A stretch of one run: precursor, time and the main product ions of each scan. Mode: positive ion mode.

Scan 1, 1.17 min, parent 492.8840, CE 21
{"mz": [84.9989,102.1277,158.9637,186.0477,202.0775,203.0852,222.0477,318.8806,407.3779,430.6576], "intensity": [10,100,18,10,47,13,9,9,9,10]}

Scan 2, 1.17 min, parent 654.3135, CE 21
{"mz": [85.9390,90.9606,105.9011,106.0499,131.0217,202.0779,255.2779,338.1444,543.2539,594.4268], "intensity": [15,16,14,13,13,100,18,14,18,15]}

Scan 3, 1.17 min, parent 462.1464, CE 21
{"mz": [60.0809,105.1376,165.1833,202.0777,203.0829,366.8458,378.3719,446.2038], "intensity": [16,17,15,100,15,20,15,15]}

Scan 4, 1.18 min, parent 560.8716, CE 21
{"mz": [61.0009,70.1037,134.1693,158.9644,190.8400,202.0779,203.0830,351.0649,517.0320], "intensity": [18,21,19,22,22,100,29,22,20]}

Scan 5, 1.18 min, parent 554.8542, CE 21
{"mz": [202.0777,203.0853,408.8859,509.8124,540.3432,545.6462], "intensity": [100,18,19,20,16,15]}

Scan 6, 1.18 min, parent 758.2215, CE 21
{"mz": [149.0449,202.0779,281.0505,299.0615,341.0183,355.0695,359.0283,415.0364,429.0876,758.2216], "intensity": [12,14,12,31,9,15,14,11,12,100]}

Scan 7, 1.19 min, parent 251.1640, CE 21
{"mz": [98.9841,118.1553,202.0776,223.0746,251.1644], "intensity": [17,19,100,22,95]}

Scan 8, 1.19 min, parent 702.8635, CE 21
{"mz": [80.8938,202.0776,203.0832,285.1151,288.2372,572.3782,677.4613], "intensity": [16,100,21,21,19,17,22]}

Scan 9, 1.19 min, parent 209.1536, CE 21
{"mz": [149.0234,202.0776,203.0820,209.1537], "intensity": [33,100,26,89]}

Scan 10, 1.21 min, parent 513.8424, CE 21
{"mz": [171.1045,206.1043,243.2578,337.3332,344.4161,410.1106], "intensity": [90,98,96,100,87,90]}

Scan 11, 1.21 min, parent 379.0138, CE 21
{"mz": [63.1335,93.5522,141.9773,151.0283,200.8385,321.6100,355.5229], "intensity": [67,85,91,100,72,83,84]}

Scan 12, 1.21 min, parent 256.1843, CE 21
{"mz": [53.0245,167.8374,167.8458,194.0094,219.9993,256.1843], "intensity": [2,2,2,15,2,100]}

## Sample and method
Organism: Homo sapiens; human cytomegalovirus
MS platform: Thermo Orbitrap Exploris 240
Time: 72 hours post infection
Treatment: HCMV infection with vehicle (water)
Material: cultured primary fibroblast cells
Method: positive mode, reversed phase C18
Strain: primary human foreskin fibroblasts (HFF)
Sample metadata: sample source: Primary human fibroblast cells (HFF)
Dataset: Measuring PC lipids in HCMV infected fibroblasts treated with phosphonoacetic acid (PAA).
